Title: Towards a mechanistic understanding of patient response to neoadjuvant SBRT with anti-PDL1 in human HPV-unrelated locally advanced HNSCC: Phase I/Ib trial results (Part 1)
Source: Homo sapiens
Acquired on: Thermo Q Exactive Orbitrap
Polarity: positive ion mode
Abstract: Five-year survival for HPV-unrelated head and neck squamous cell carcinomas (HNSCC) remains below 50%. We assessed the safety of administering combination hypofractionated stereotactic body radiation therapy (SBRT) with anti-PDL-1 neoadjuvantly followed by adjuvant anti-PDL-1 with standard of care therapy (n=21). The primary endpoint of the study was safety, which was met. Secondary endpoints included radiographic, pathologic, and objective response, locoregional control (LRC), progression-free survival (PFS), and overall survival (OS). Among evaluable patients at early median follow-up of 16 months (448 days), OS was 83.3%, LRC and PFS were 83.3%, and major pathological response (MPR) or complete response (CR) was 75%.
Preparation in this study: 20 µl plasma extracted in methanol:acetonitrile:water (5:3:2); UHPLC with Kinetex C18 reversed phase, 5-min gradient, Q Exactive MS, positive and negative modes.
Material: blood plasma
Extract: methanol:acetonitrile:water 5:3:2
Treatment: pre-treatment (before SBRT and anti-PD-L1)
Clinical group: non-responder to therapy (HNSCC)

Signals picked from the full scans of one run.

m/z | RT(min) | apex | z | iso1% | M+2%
142.050 | 2.44 | 1.0e4 | - | - | -
766.572 | 2.44 | 9.3e3 | - | - | -
796.522 | 2.44 | 9.2e3 | - | - | -
182.081 | 2.44 | 7.4e3 | - | - | -
112.087 | 2.45 | 9.8e4 | 1 | 9 | -
705.580 | 2.45 | 1.2e4 | - | - | -
798.538 | 2.45 | 1.1e4 | - | - | -
87.045 | 2.45 | 1.0e4 | - | - | -
135.003 | 2.45 | 1.0e4 | - | - | -
169.072 | 2.45 | 9.8e3 | - | - | -
130.098 | 2.45 | 9.7e3 | - | - | -
140.126 | 2.45 | 8.5e3 | - | - | -
179.129 | 2.45 | 8.0e3 | - | - | -
154.050 | 2.45 | 8.0e3 | - | - | -
83.082 | 2.46 | 2.4e4 | - | - | -
736.573 | 2.46 | 8.6e3 | - | - | -
230.103 | 2.46 | 7.6e3 | - | - | -
133.076 | 2.46 | 6.7e3 | - | - | -
119.082 | 2.47 | 1.3e4 | - | - | -
465.128 | 2.47 | 1.2e4 | - | - | -
67.030 | 2.47 | 1.0e4 | - | - | -
299.079 | 2.47 | 1.0e4 | - | - | -
281.051 | 2.47 | 8.9e3 | - | - | -
241.074 | 2.47 | 8.7e3 | - | - | -
103.956 | 2.47 | 8.4e3 | - | - | -
82.639 | 2.48 | 2.3e4 | - | - | -
105.111 | 2.48 | 1.2e4 | - | - | -
141.014 | 2.48 | 1.0e4 | - | - | -
189.113 | 2.48 | 1.0e4 | - | - | -
158.964 | 2.48 | 9.3e3 | - | - | -
172.169 | 2.48 | 5.4e3 | - | - | -
147.078 | 2.48 | 1.2e4 | - | - | -
840.522 | 2.48 | 1.2e4 | - | - | -
156.065 | 2.48 | 9.9e3 | - | - | -
794.564 | 2.48 | 8.9e3 | - | - | -
178.080 | 2.48 | 7.9e3 | - | - | -
100.027 | 2.49 | 8.3e3 | - | - | -
247.096 | 2.50 | 1.3e4 | - | - | -
109.102 | 2.50 | 1.0e4 | - | - | -
70.041 | 2.50 | 9.7e3 | - | - | -
170.081 | 2.50 | 9.4e3 | - | - | -
114.079 | 2.50 | 9.1e3 | - | - | -
114.043 | 2.50 | 8.9e3 | - | - | -
86.072 | 2.50 | 8.5e3 | - | - | -
595.135 | 2.50 | 8.4e3 | - | - | -
86.084 | 2.50 | 8.4e3 | - | - | -
167.930 | 2.50 | 7.5e3 | - | - | -
119.053 | 2.50 | 7.2e3 | - | - | -
70.030 | 2.50 | 6.9e3 | - | - | -
113.060 | 2.50 | 5.5e4 | - | - | -
118.065 | 2.50 | 1.3e4 | - | - | -
160.080 | 2.50 | 1.1e4 | - | - | -
219.107 | 2.50 | 1.0e4 | - | - | -
391.283 | 2.50 | 8.5e3 | - | - | -
145.985 | 2.50 | 8.4e3 | - | - | -
234.098 | 2.50 | 8.3e3 | - | - | -
151.087 | 2.50 | 8.0e3 | - | - | -
116.053 | 2.50 | 7.9e3 | - | - | -
236.114 | 2.50 | 7.5e3 | - | - | -
143.045 | 2.50 | 7.3e3 | - | - | -
102.044 | 2.50 | 7.0e3 | - | - | -
281.247 | 2.50 | 7.0e3 | - | - | -
248.058 | 2.50 | 6.9e3 | - | - | -
257.114 | 2.50 | 6.7e3 | - | - | -
186.131 | 2.51 | 6.4e3 | - | - | -
360.362 | 2.52 | 9.5e3 | - | - | -
204.124 | 2.52 | 9.3e3 | - | - | -
170.096 | 2.52 | 7.7e3 | - | - | -
344.298 | 2.52 | 6.8e3 | - | - | -
659.286 | 2.53 | 2.5e4 | - | - | -
131.533 | 2.53 | 6.4e3 | - | - | -
324.326 | 2.54 | 1.8e5 | 1 | 22 | -
654.331 | 2.54 | 6.9e4 | 1 | 43 | -
637.304 | 2.54 | 5.6e4 | 1 | 33 | -
112.896 | 2.54 | 1.8e4 | - | - | -
96.922 | 2.54 | 1.4e4 | - | - | -
150.128 | 2.54 | 1.1e4 | - | - | -
268.263 | 2.54 | 9.5e3 | - | - | -
227.154 | 2.54 | 9.3e3 | - | - | -
120.081 | 2.54 | 6.7e3 | - | - | -
343.295 | 2.55 | 3.6e4 | - | - | -
122.097 | 2.55 | 2.0e4 | - | - | -
610.183 | 2.55 | 1.9e4 | - | - | -
798.538 | 2.55 | 1.6e4 | - | - | -
766.573 | 2.55 | 1.4e4 | - | - | -
838.509 | 2.55 | 9.5e3 | - | - | -
136.112 | 2.55 | 8.0e3 | - | - | -
228.232 | 2.55 | 9.6e3 | - | - | -
203.092 | 2.55 | 8.4e3 | - | - | -
87.045 | 2.55 | 8.1e3 | - | - | -
113.082 | 2.55 | 7.6e3 | - | - | -
89.060 | 2.55 | 6.8e3 | - | - | -
115.070 | 2.56 | 9.8e3 | - | - | -
299.079 | 2.56 | 8.6e3 | - | - | -
167.930 | 2.56 | 7.6e3 | - | - | -
178.097 | 2.57 | 9.2e3 | - | - | -
157.097 | 2.57 | 8.6e3 | - | - | -
154.093 | 2.57 | 6.9e3 | - | - | -
140.037 | 2.57 | 6.3e3 | - | - | -
428.373 | 2.58 | 3.8e4 | - | - | -
380.337 | 2.58 | 2.3e4 | - | - | -
424.363 | 2.58 | 1.4e4 | - | - | -
256.263 | 2.58 | 1.2e4 | - | - | -
125.058 | 2.58 | 1.1e4 | - | - | -
167.081 | 2.58 | 1.1e4 | - | - | -
297.242 | 2.58 | 9.2e3 | - | - | -
219.107 | 2.58 | 8.9e3 | - | - | -
140.126 | 2.58 | 7.3e3 | - | - | -
142.082 | 2.58 | 6.7e3 | - | - | -
113.060 | 2.59 | 4.7e4 | - | - | -
79.042 | 2.59 | 8.7e3 | - | - | -
82.042 | 2.59 | 8.7e3 | - | - | -
156.102 | 2.59 | 6.1e3 | - | - | -
611.166 | 2.59 | 1.3e4 | - | - | -
72.058 | 2.59 | 8.5e3 | - | - | -
105.091 | 2.59 | 6.9e3 | - | - | -
189.077 | 2.60 | 1.0e4 | - | - | -
85.053 | 2.60 | 1.0e4 | - | - | -
127.106 | 2.60 | 7.3e3 | - | - | -
805.553 | 2.61 | 3.2e4 | - | - | -
770.565 | 2.61 | 2.6e4 | - | - | -
108.081 | 2.61 | 2.4e4 | - | - | -
122.925 | 2.61 | 2.0e4 | - | - | -
796.523 | 2.61 | 1.6e4 | - | - | -
227.154 | 2.61 | 1.2e4 | - | - | -
169.145 | 2.61 | 1.1e4 | - | - | -
103.087 | 2.61 | 1.1e4 | - | - | -
269.211 | 2.61 | 1.1e4 | - | - | -
733.555 | 2.61 | 9.9e3 | - | - | -
114.043 | 2.61 | 1.1e4 | - | - | -
154.134 | 2.61 | 1.0e4 | - | - | -
192.088 | 2.61 | 7.9e3 | - | - | -
81.018 | 2.61 | 7.7e3 | - | - | -
139.123 | 2.61 | 7.5e3 | - | - | -
82.638 | 2.62 | 3.2e4 | - | - | -
83.486 | 2.62 | 3.1e4 | - | - | -
785.650 | 2.62 | 1.1e4 | - | - | -
102.068 | 2.62 | 9.5e3 | - | - | -
86.072 | 2.62 | 9.3e3 | - | - | -
112.095 | 2.62 | 8.7e3 | - | - | -
85.061 | 2.62 | 8.7e3 | - | - | -
133.076 | 2.62 | 8.7e3 | - | - | -
124.076 | 2.62 | 7.4e3 | - | - | -
468.389 | 2.63 | 1.1e4 | - | - | -
129.139 | 2.63 | 8.4e3 | - | - | -
120.081 | 2.63 | 7.8e3 | - | - | -
115.070 | 2.64 | 1.1e4 | - | - | -
241.074 | 2.64 | 1.0e4 | - | - | -
113.091 | 2.64 | 9.0e3 | - | - | -
140.034 | 2.64 | 8.1e3 | - | - | -
178.080 | 2.64 | 7.6e3 | - | - | -
735.571 | 2.65 | 4.4e4 | - | - | -
146.117 | 2.65 | 3.8e4 | - | - | -
771.570 | 2.65 | 1.3e4 | - | - | -
112.896 | 2.65 | 1.2e4 | - | - | -
794.603 | 2.65 | 1.1e4 | - | - | -
544.337 | 2.65 | 1.1e4 | - | - | -
135.003 | 2.65 | 1.0e4 | - | - | -
132.003 | 2.65 | 1.0e4 | - | - | -
801.618 | 2.65 | 9.1e3 | - | - | -
824.553 | 2.65 | 8.6e3 | - | - | -
829.554 | 2.65 | 8.4e3 | - | - | -
729.589 | 2.65 | 8.2e3 | - | - | -
838.508 | 2.65 | 7.6e3 | - | - | -
257.114 | 2.65 | 1.1e4 | - | - | -
297.241 | 2.65 | 9.5e3 | - | - | -
149.090 | 2.65 | 8.5e3 | - | - | -
226.216 | 2.65 | 7.1e3 | - | - | -
167.081 | 2.66 | 8.7e3 | - | - | -
726.559 | 2.66 | 8.7e3 | - | - | -
793.556 | 2.66 | 8.3e3 | - | - | -
123.069 | 2.66 | 8.0e3 | - | - | -
429.372 | 2.66 | 7.5e3 | - | - | -
213.142 | 2.66 | 7.0e3 | - | - | -
830.564 | 2.67 | 1.6e4 | - | - | -
705.580 | 2.67 | 1.0e4 | - | - | -
222.098 | 2.67 | 6.1e3 | - | - | -
150.128 | 2.67 | 1.5e4 | - | - | -
121.975 | 2.67 | 1.3e4 | - | - | -
840.522 | 2.67 | 1.2e4 | - | - | -
546.353 | 2.67 | 1.2e4 | - | - | -
675.542 | 2.67 | 1.1e4 | - | - | -
794.564 | 2.67 | 1.0e4 | - | - | -
736.574 | 2.67 | 9.7e3 | - | - | -
268.263 | 2.67 | 9.0e3 | - | - | -
812.611 | 2.67 | 7.8e3 | - | - | -
111.092 | 2.68 | 1.2e5 | 1 | 6 | -
228.232 | 2.68 | 1.1e4 | - | - | -
100.027 | 2.68 | 8.8e3 | - | - | -
216.124 | 2.68 | 8.3e3 | - | - | -
121.051 | 2.68 | 8.2e3 | - | - | -
570.457 | 2.69 | 8.6e3 | - | - | -
234.098 | 2.70 | 1.0e4 | - | - | -
70.041 | 2.70 | 9.5e3 | - | - | -
72.058 | 2.70 | 7.2e3 | - | - | -
394.352 | 2.72 | 1.5e4 | - | - | -
526.431 | 2.72 | 1.3e4 | - | - | -
438.378 | 2.72 | 1.3e4 | - | - | -
554.175 | 2.72 | 2.8e4 | 1 | 57 | -
482.404 | 2.72 | 1.6e4 | - | - | -
111.021 | 2.72 | 8.3e3 | - | - | -
124.076 | 2.73 | 8.4e3 | - | - | -
123.055 | 2.74 | 1.7e5 | - | - | -
154.086 | 2.74 | 2.5e4 | - | - | -
356.070 | 2.74 | 1.2e4 | - | - | -
219.107 | 2.74 | 1.1e4 | - | - | -
125.058 | 2.74 | 1.0e4 | - | - | -
222.098 | 2.74 | 1.0e4 | - | - | -
140.037 | 2.74 | 9.7e3 | - | - | -
465.128 | 2.74 | 9.5e3 | - | - | -
180.065 | 2.74 | 9.5e3 | - | - | -
179.056 | 2.74 | 9.4e3 | - | - | -
213.098 | 2.74 | 8.8e3 | - | - | -
160.087 | 2.74 | 8.8e3 | - | - | -
164.093 | 2.74 | 8.4e3 | - | - | -
178.097 | 2.74 | 8.0e3 | - | - | -
119.053 | 2.75 | 7.8e3 | - | - | -
224.067 | 2.76 | 1.3e4 | - | - | -
81.018 | 2.76 | 8.7e3 | - | - | -
112.087 | 2.77 | 1.4e5 | - | - | -
542.321 | 2.77 | 1.8e4 | - | - | -
194.140 | 2.77 | 1.6e4 | - | - | -
785.651 | 2.77 | 1.1e4 | - | - | -
178.072 | 2.77 | 1.1e4 | - | - | -
132.066 | 2.77 | 1.0e4 | - | - | -
299.079 | 2.77 | 1.0e4 | - | - | -
733.556 | 2.77 | 9.0e3 | - | - | -
154.093 | 2.77 | 8.4e3 | - | - | -
85.061 | 2.77 | 7.6e3 | - | - | -
88.113 | 2.77 | 2.8e4 | - | - | -
83.040 | 2.77 | 2.1e4 | - | - | -
828.550 | 2.77 | 1.7e4 | - | - | -
96.922 | 2.77 | 1.6e4 | - | - | -
83.487 | 2.77 | 1.5e4 | - | - | -
169.145 | 2.77 | 1.4e4 | - | - | -
766.572 | 2.77 | 1.4e4 | - | - | -
127.074 | 2.77 | 1.1e4 | - | - | -
100.087 | 2.77 | 1.1e4 | - | - | -
832.580 | 2.77 | 9.5e3 | - | - | -
170.096 | 2.77 | 9.1e3 | - | - | -
135.003 | 2.77 | 8.8e3 | - | - | -
391.284 | 2.77 | 8.1e3 | - | - | -
297.242 | 2.78 | 8.8e3 | - | - | -
595.135 | 2.79 | 1.5e4 | - | - | -
669.173 | 2.79 | 9.3e3 | - | - | -
196.091 | 2.79 | 9.0e3 | - | - | -
269.226 | 2.79 | 8.8e4 | 1 | 20 | -
264.090 | 2.79 | 1.7e4 | - | - | -
227.104 | 2.79 | 1.2e4 | - | - | -
139.157 | 2.79 | 1.1e4 | - | - | -
200.201 | 2.79 | 1.0e4 | - | - | -
281.051 | 2.79 | 1.0e4 | - | - | -
248.058 | 2.79 | 8.7e3 | - | - | -
121.051 | 2.80 | 9.8e3 | - | - | -
123.043 | 2.81 | 1.2e4 | - | - | -
146.117 | 2.82 | 4.5e4 | - | - | -
103.087 | 2.82 | 1.2e4 | - | - | -
268.263 | 2.82 | 1.1e4 | - | - | -
127.106 | 2.82 | 1.1e4 | - | - | -
281.165 | 2.82 | 1.0e4 | - | - | -
774.599 | 2.83 | 8.6e4 | - | - | -
725.556 | 2.83 | 2.4e4 | - | - | -
811.601 | 2.83 | 1.5e4 | - | - | -
119.082 | 2.83 | 1.4e4 | - | - | -
811.666 | 2.83 | 1.4e4 | - | - | -
736.574 | 2.83 | 1.3e4 | - | - | -
133.076 | 2.83 | 1.3e4 | - | - | -
160.080 | 2.83 | 1.2e4 | - | - | -
130.098 | 2.83 | 1.2e4 | - | - | -
797.585 | 2.83 | 1.1e4 | - | - | -
86.037 | 2.83 | 9.3e3 | - | - | -
229.119 | 2.83 | 9.1e3 | - | - | -
149.090 | 2.83 | 8.8e3 | - | - | -
151.087 | 2.83 | 8.5e3 | - | - | -
794.565 | 2.83 | 7.6e3 | - | - | -
175.094 | 2.83 | 7.4e3 | - | - | -
115.070 | 2.83 | 6.9e3 | - | - | -
99.044 | 2.83 | 6.8e3 | - | - | -
82.639 | 2.83 | 3.5e4 | - | - | -
83.486 | 2.83 | 3.4e4 | - | - | -
100.113 | 2.83 | 1.2e4 | - | - | -
145.985 | 2.83 | 1.1e4 | - | - | -
148.074 | 2.83 | 1.0e4 | - | - | -
94.041 | 2.83 | 9.7e3 | - | - | -
131.533 | 2.84 | 9.4e3 | - | - | -
141.015 | 2.85 | 1.0e4 | - | - | -
82.639 | 2.86 | 1.7e4 | - | - | -
196.119 | 2.86 | 1.3e4 | - | - | -
374.098 | 2.86 | 1.3e4 | - | - | -
151.069 | 2.86 | 1.1e4 | - | - | -
112.059 | 2.86 | 8.7e3 | - | - | -
140.127 | 2.86 | 8.4e3 | - | - | -
167.081 | 2.86 | 8.2e3 | - | - | -
113.060 | 2.87 | 5.0e4 | - | - | -
236.114 | 2.87 | 9.6e3 | - | - | -
90.092 | 2.87 | 8.4e3 | - | - | -
164.093 | 2.87 | 8.2e3 | - | - | -
166.086 | 2.87 | 7.8e3 | - | - | -
146.117 | 2.87 | 4.2e4 | - | - | -
240.232 | 2.87 | 1.3e4 | - | - | -
170.096 | 2.87 | 1.1e4 | - | - | -
761.587 | 2.88 | 2.6e5 | - | - | -
783.571 | 2.88 | 1.7e5 | - | - | -
111.092 | 2.88 | 1.7e5 | - | - | -
788.608 | 2.88 | 5.6e4 | - | - | -
775.602 | 2.88 | 3.7e4 | - | - | -
184.073 | 2.88 | 3.4e4 | - | - | -
217.104 | 2.88 | 2.8e4 | - | - | -
522.355 | 2.88 | 2.4e4 | - | - | -
800.615 | 2.88 | 1.3e4 | - | - | -
370.355 | 2.88 | 1.2e4 | - | - | -
150.128 | 2.88 | 1.1e4 | - | - | -
811.600 | 2.88 | 1.0e4 | - | - | -
180.124 | 2.88 | 9.4e3 | - | - | -
524.371 | 2.89 | 1.5e4 | - | - | -
521.420 | 2.89 | 1.4e4 | - | - | -
173.078 | 2.89 | 1.3e4 | - | - | -
122.035 | 2.89 | 1.2e4 | - | - | -
828.549 | 2.89 | 1.2e4 | - | - | -
797.586 | 2.89 | 1.0e4 | - | - | -
830.564 | 2.89 | 9.2e3 | - | - | -
227.154 | 2.89 | 8.0e3 | - | - | -
120.081 | 2.89 | 7.7e3 | - | - | -
256.263 | 2.89 | 2.2e4 | - | - | -
170.081 | 2.89 | 8.7e3 | - | - | -
124.076 | 2.90 | 1.0e4 | - | - | -
181.145 | 2.91 | 7.8e3 | - | - | -
282.279 | 2.91 | 1.9e4 | - | - | -
96.922 | 2.91 | 1.5e4 | - | - | -
89.507 | 2.91 | 1.2e4 | - | - | -
111.021 | 2.91 | 9.1e3 | - | - | -
129.102 | 2.91 | 8.3e3 | - | - | -
113.060 | 2.93 | 3.8e4 | - | - | -
97.053 | 2.93 | 1.7e4 | - | - | -
85.061 | 2.93 | 1.1e4 | - | - | -
115.076 | 2.93 | 1.1e4 | - | - | -
247.096 | 2.93 | 1.1e4 | - | - | -
469.388 | 2.93 | 1.7e4 | - | - | -
153.066 | 2.93 | 1.5e4 | - | - | -
595.156 | 2.93 | 1.4e4 | - | - | -
109.102 | 2.93 | 1.2e4 | - | - | -
99.069 | 2.93 | 1.2e4 | - | - | -
106.053 | 2.93 | 1.1e4 | - | - | -
140.126 | 2.93 | 9.7e3 | - | - | -
107.048 | 2.93 | 9.5e3 | - | - | -
135.075 | 2.94 | 9.1e3 | - | - | -
86.037 | 2.95 | 1.6e4 | - | - | -
132.066 | 2.95 | 1.1e4 | - | - | -
111.056 | 2.97 | 1.4e5 | - | - | -
113.060 | 2.97 | 5.0e4 | - | - | -
215.128 | 2.97 | 1.8e4 | - | - | -
374.098 | 2.97 | 1.6e4 | - | - | -
241.119 | 2.97 | 1.6e4 | - | - | -
199.180 | 2.97 | 1.6e4 | - | - | -
595.135 | 2.97 | 1.3e4 | - | - | -
228.232 | 2.97 | 1.3e4 | - | - | -
155.118 | 2.97 | 1.2e4 | - | - | -
154.134 | 2.97 | 1.2e4 | - | - | -
166.080 | 2.97 | 1.1e4 | - | - | -
170.081 | 2.97 | 1.1e4 | - | - | -
186.131 | 2.97 | 9.7e3 | - | - | -
196.119 | 2.97 | 1.5e4 | - | - | -
299.079 | 2.97 | 1.2e4 | - | - | -
127.106 | 2.97 | 1.1e4 | - | - | -
90.092 | 2.97 | 9.7e3 | - | - | -
178.072 | 2.98 | 1.7e4 | - | - | -
134.045 | 2.98 | 1.7e4 | - | - | -
123.069 | 2.98 | 1.6e4 | - | - | -
142.050 | 2.98 | 1.3e4 | - | - | -
114.079 | 2.98 | 1.3e4 | - | - | -
130.098 | 2.98 | 1.3e4 | - | - | -
100.053 | 2.98 | 1.2e4 | - | - | -
105.111 | 2.98 | 1.2e4 | - | - | -
135.055 | 2.98 | 1.1e4 | - | - | -
203.112 | 2.98 | 1.0e4 | - | - | -
171.138 | 2.98 | 1.0e4 | - | - | -
157.097 | 2.98 | 9.1e3 | - | - | -
94.041 | 2.98 | 9.0e3 | - | - | -
236.114 | 2.99 | 1.0e4 | - | - | -
226.180 | 3.00 | 3.7e4 | - | - | -
209.153 | 3.01 | 2.3e4 | - | - | -
408.308 | 3.01 | 1.9e4 | - | - | -
197.067 | 3.01 | 1.6e4 | - | - | -
146.081 | 3.01 | 1.3e4 | - | - | -
213.098 | 3.01 | 1.3e4 | - | - | -
155.056 | 3.01 | 1.2e4 | - | - | -
369.351 | 3.02 | 4.1e4 | - | - | -
789.614 | 3.02 | 1.5e4 | - | - | -
147.077 | 3.02 | 1.4e4 | - | - | -
86.037 | 3.02 | 1.4e4 | - | - | -
431.384 | 3.02 | 1.3e4 | - | - | -
828.550 | 3.02 | 1.3e4 | - | - | -
281.247 | 3.02 | 1.1e4 | - | - | -
137.095 | 3.02 | 9.1e3 | - | - | -
749.587 | 3.03 | 1.8e4 | - | - | -
169.145 | 3.03 | 1.4e4 | - | - | -
770.565 | 3.03 | 1.2e4 | - | - | -
322.077 | 3.03 | 2.4e4 | - | - | -
97.053 | 3.03 | 2.3e4 | - | - | -
143.045 | 3.03 | 1.9e4 | - | - | -
